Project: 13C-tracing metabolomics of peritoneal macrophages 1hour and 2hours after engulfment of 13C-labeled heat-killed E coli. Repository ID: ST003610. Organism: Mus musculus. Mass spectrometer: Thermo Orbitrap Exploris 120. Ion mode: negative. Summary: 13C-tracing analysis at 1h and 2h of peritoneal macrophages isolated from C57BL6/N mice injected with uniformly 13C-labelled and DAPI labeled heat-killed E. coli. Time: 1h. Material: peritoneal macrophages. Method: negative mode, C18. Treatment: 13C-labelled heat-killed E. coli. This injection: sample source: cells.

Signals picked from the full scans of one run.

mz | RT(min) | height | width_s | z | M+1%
134.891 | 3.33 | 1.2e5 | 4 | - | -
505.206 | 3.33 | 1.1e5 | 18 | - | -
547.235 | 3.33 | 1.1e5 | 4 | - | -
867.596 | 3.33 | 9.7e4 | 5 | - | -
305.216 | 3.33 | 9.7e4 | 10 | - | -
753.591 | 3.33 | 9.4e4 | 4 | - | -
740.501 | 3.33 | 7.6e4 | 3 | - | -
686.467 | 3.33 | 1.7e5 | 14 | - | -
453.271 | 3.33 | 1.7e5 | 3 | - | -
844.541 | 3.33 | 1.4e5 | 3 | - | -
89.024 | 3.33 | 1.1e5 | 5 | - | -
736.989 | 3.33 | 1.1e5 | 8 | - | -
565.245 | 3.33 | 9.1e4 | 6 | - | -
91.317 | 3.34 | 2.4e5 | 1 | - | -
411.234 | 3.34 | 1.1e5 | 4 | - | -
803.556 | 3.34 | 9.5e4 | 11 | - | -
572.482 | 3.34 | 9.2e4 | 2 | - | -
365.280 | 3.34 | 5.2e5 | 5 | - | -
819.532 | 3.34 | 2.6e5 | 19 | - | -
844.607 | 3.34 | 1.6e5 | 6 | - | -
822.578 | 3.34 | 1.2e5 | 3 | - | -
91.816 | 3.34 | 1.0e5 | 2 | - | -
794.529 | 3.34 | 7.6e4 | 3 | - | -
222.125 | 3.34 | 7.0e4 | 3 | - | -
732.439 | 3.35 | 2.3e5 | 9 | - | -
268.059 | 3.35 | 1.2e5 | 9 | - | -
573.323 | 3.35 | 1.1e5 | 12 | - | -
899.493 | 3.35 | 1.0e5 | 3 | - | -
197.077 | 3.35 | 9.9e4 | 4 | - | -
827.564 | 3.35 | 8.5e4 | 2 | - | -
445.256 | 3.35 | 8.4e4 | 5 | - | -
446.171 | 3.35 | 7.2e4 | 2 | - | -
369.268 | 3.35 | 4.2e5 | 3 | - | -
349.091 | 3.35 | 3.8e5 | 49 | - | -
843.552 | 3.35 | 2.7e5 | 18 | - | -
367.246 | 3.35 | 2.6e5 | 6 | - | -
764.523 | 3.35 | 2.3e5 | 16 | - | -
699.979 | 3.35 | 1.9e5 | 4 | - | -
439.301 | 3.35 | 1.7e5 | 11 | - | -
714.428 | 3.35 | 1.2e5 | 11 | - | -
551.363 | 3.35 | 1.2e5 | 6 | - | -
371.138 | 3.35 | 1.1e5 | 6 | - | -
353.031 | 3.35 | 1.0e5 | 10 | - | -
185.075 | 3.35 | 1.0e5 | 5 | - | -
710.471 | 3.35 | 1.0e5 | 5 | - | -
343.181 | 3.35 | 1.0e5 | 5 | - | -
481.115 | 3.35 | 1.0e5 | 4 | - | -
575.249 | 3.35 | 7.3e4 | 3 | - | -
369.268 | 3.36 | 5.5e5 | 6 | - | -
534.354 | 3.36 | 1.9e5 | 18 | - | -
135.902 | 3.36 | 1.5e5 | 1 | - | -
103.040 | 3.36 | 7.3e4 | 4 | - | -
840.576 | 3.36 | 3.9e5 | 21 | - | -
83.025 | 3.36 | 2.8e5 | 1 | - | -
127.341 | 3.36 | 1.6e5 | 2 | - | -
660.381 | 3.36 | 1.5e5 | 11 | - | -
509.394 | 3.36 | 1.3e5 | 2 | - | -
774.636 | 3.36 | 1.0e5 | 6 | - | -
411.288 | 3.36 | 9.6e4 | 2 | - | -
665.316 | 3.36 | 8.4e4 | 14 | - | -
525.201 | 3.36 | 8.3e4 | 4 | - | -
844.565 | 3.37 | 4.1e5 | 49 | - | -
797.554 | 3.37 | 1.7e5 | 4 | - | -
824.647 | 3.37 | 1.7e5 | 3 | - | -
511.334 | 3.37 | 1.6e5 | 4 | - | -
97.328 | 3.37 | 1.2e5 | 2 | - | -
672.456 | 3.37 | 1.0e5 | 4 | - | -
848.454 | 3.37 | 9.6e4 | 4 | - | -
96.922 | 3.37 | 1.0e5 | 4 | - | -
112.015 | 3.37 | 1.0e5 | 2 | - | -
275.059 | 3.37 | 8.9e4 | 1 | - | -
765.527 | 3.37 | 1.1e5 | 15 | - | -
841.535 | 3.38 | 2.9e5 | 16 | - | -
629.368 | 3.38 | 2.1e5 | 4 | - | -
819.595 | 3.38 | 9.7e4 | 18 | - | -
515.362 | 3.38 | 7.7e4 | 2 | - | -
817.578 | 3.38 | 6.1e4 | 2 | - | -
509.381 | 3.38 | 4.0e5 | 8 | - | -
747.517 | 3.38 | 3.2e5 | 20 | - | -
769.535 | 3.38 | 2.7e5 | 15 | - | -
91.317 | 3.38 | 2.5e5 | 2 | - | -
389.326 | 3.38 | 2.1e5 | 2 | - | -
127.341 | 3.38 | 1.8e5 | 3 | - | -
365.288 | 3.38 | 1.6e5 | 4 | - | -
583.399 | 3.38 | 1.5e5 | 9 | - | -
97.328 | 3.38 | 1.2e5 | 4 | - | -
281.249 | 3.38 | 1.1e5 | 4 | - | -
741.526 | 3.38 | 1.0e5 | 3 | - | -
538.396 | 3.38 | 9.8e4 | 2 | - | -
612.386 | 3.38 | 8.5e4 | 4 | - | -
899.624 | 3.38 | 8.0e4 | 2 | - | -
871.690 | 3.38 | 7.8e4 | 3 | - | -
365.226 | 3.38 | 7.3e4 | 2 | - | -
255.088 | 3.38 | 6.6e4 | 2 | - | -
681.552 | 3.39 | 3.2e5 | 6 | - | -
345.174 | 3.39 | 1.1e5 | 4 | - | -
728.560 | 3.39 | 9.2e4 | 8 | - | -
764.556 | 3.39 | 8.5e4 | 3 | - | -
349.073 | 3.39 | 8.2e4 | 5 | - | -
596.348 | 3.39 | 1.5e5 | 4 | - | -
266.151 | 3.39 | 1.2e5 | 9 | - | -
734.436 | 3.39 | 1.1e5 | 3 | - | -
484.331 | 3.39 | 9.7e4 | 4 | - | -
630.371 | 3.39 | 8.9e4 | 4 | - | -
846.560 | 3.40 | 1.6e5 | 8 | - | -
753.589 | 3.40 | 1.1e5 | 6 | - | -
595.371 | 3.40 | 1.1e5 | 2 | - | -
631.365 | 3.40 | 1.0e5 | 9 | - | -
700.485 | 3.40 | 1.0e5 | 4 | - | -
89.024 | 3.40 | 9.2e4 | 7 | - | -
842.587 | 3.40 | 8.6e4 | 5 | - | -
780.473 | 3.40 | 7.1e4 | 2 | - | -
702.541 | 3.40 | 7.0e4 | 3 | - | -
331.284 | 3.40 | 1.4e5 | 7 | - | -
341.044 | 3.40 | 1.4e5 | 27 | - | -
779.576 | 3.40 | 1.2e5 | 8 | - | -
725.533 | 3.40 | 1.1e5 | 3 | - | -
778.553 | 3.40 | 9.3e4 | 3 | - | -
125.900 | 3.40 | 7.6e4 | 2 | - | -
237.099 | 3.41 | 1.2e5 | 7 | - | -
874.491 | 3.41 | 1.2e5 | 9 | - | -
147.019 | 3.41 | 1.2e5 | 6 | - | -
445.256 | 3.41 | 1.2e5 | 18 | - | -
399.252 | 3.41 | 9.8e4 | 15 | - | -
433.167 | 3.41 | 3.5e5 | 6 | - | -
377.086 | 3.41 | 1.3e5 | 7 | - | -
121.016 | 3.41 | 9.1e4 | 4 | - | -
275.049 | 3.41 | 8.2e4 | 3 | - | -
768.510 | 3.41 | 7.7e4 | 4 | - | -
299.044 | 3.41 | 7.4e4 | 4 | - | -
847.563 | 3.41 | 6.9e4 | 2 | - | -
389.292 | 3.42 | 2.5e5 | 9 | - | -
134.897 | 3.42 | 2.3e5 | 2 | - | -
341.168 | 3.42 | 1.1e5 | 3 | - | -
202.076 | 3.42 | 8.8e4 | 7 | - | -
367.246 | 3.42 | 2.3e5 | 9 | - | -
738.520 | 3.42 | 1.1e5 | 5 | - | -
763.588 | 3.42 | 1.1e5 | 7 | - | -
844.607 | 3.42 | 9.6e4 | 6 | - | -
173.046 | 3.42 | 8.2e4 | 2 | - | -
336.966 | 3.42 | 6.9e4 | 3 | - | -
127.341 | 3.43 | 1.6e5 | 3 | - | -
422.150 | 3.43 | 1.4e5 | 10 | - | -
712.988 | 3.43 | 1.1e5 | 2 | - | -
865.579 | 3.43 | 9.6e4 | 3 | - | -
275.059 | 3.43 | 8.8e4 | 2 | - | -
736.485 | 3.43 | 8.6e4 | 2 | 2 | 104
822.438 | 3.43 | 7.5e4 | 3 | - | -
83.025 | 3.43 | 4.6e5 | 2 | - | -
395.293 | 3.43 | 3.5e5 | 65 | - | -
295.264 | 3.43 | 1.5e5 | 2 | - | -
539.390 | 3.43 | 1.5e5 | 14 | - | -
392.317 | 3.43 | 1.3e5 | 12 | - | -
112.015 | 3.43 | 1.0e5 | 8 | - | -
725.495 | 3.43 | 9.9e4 | 2 | - | -
718.531 | 3.43 | 9.2e4 | 6 | - | -
151.874 | 3.43 | 8.3e4 | 4 | - | -
781.571 | 3.43 | 7.7e4 | 2 | - | -
759.528 | 3.43 | 6.6e4 | 2 | - | -
798.558 | 3.44 | 1.3e5 | 20 | - | -
820.540 | 3.44 | 9.2e4 | 2 | - | -
844.541 | 3.44 | 8.6e4 | 1 | - | -
343.164 | 3.44 | 8.5e4 | 6 | - | -
126.905 | 3.44 | 8.3e4 | 3 | - | -
411.288 | 3.44 | 1.4e5 | 4 | - | -
96.922 | 3.44 | 9.2e4 | 1 | - | -
313.165 | 3.44 | 8.4e4 | 2 | - | -
351.087 | 3.44 | 7.5e4 | 6 | - | -
174.887 | 3.44 | 6.5e4 | 3 | - | -
591.333 | 3.45 | 1.5e5 | 35 | - | -
248.582 | 3.45 | 1.4e5 | 2 | - | -
836.544 | 3.45 | 1.0e5 | 5 | - | -
759.508 | 3.45 | 1.0e5 | 3 | - | -
746.513 | 3.45 | 6.4e5 | 25 | - | -
134.897 | 3.45 | 2.3e5 | 2 | - | -
715.423 | 3.45 | 1.3e5 | 13 | - | -
315.254 | 3.45 | 1.2e5 | 20 | - | -
97.328 | 3.45 | 1.1e5 | 5 | - | -
793.580 | 3.45 | 9.2e4 | 9 | - | -
521.219 | 3.45 | 8.1e4 | 5 | - | -
365.280 | 3.46 | 5.0e5 | 15 | - | -
91.317 | 3.46 | 2.1e5 | 6 | - | -
447.236 | 3.46 | 2.0e5 | 15 | - | -
509.330 | 3.46 | 1.9e5 | 41 | - | -
736.529 | 3.46 | 1.9e5 | 29 | - | -
818.548 | 3.46 | 1.7e5 | 4 | - | -
389.287 | 3.46 | 1.4e5 | 4 | - | -
752.589 | 3.46 | 3.5e5 | 26 | - | -
389.326 | 3.46 | 2.5e5 | 3 | - | -
470.261 | 3.46 | 1.7e5 | 12 | - | -
526.378 | 3.46 | 1.4e5 | 13 | - | -
771.533 | 3.46 | 1.4e5 | 6 | - | -
703.594 | 3.46 | 1.1e5 | 1 | - | -
740.501 | 3.46 | 9.4e4 | 5 | - | -
680.476 | 3.46 | 8.5e4 | 4 | - | -
803.557 | 3.46 | 8.2e4 | 2 | - | -
278.188 | 3.46 | 7.5e4 | 6 | - | -
365.253 | 3.46 | 4.7e5 | 6 | - | -
369.268 | 3.46 | 4.4e5 | 3 | - | -
446.242 | 3.46 | 4.1e5 | 32 | - | -
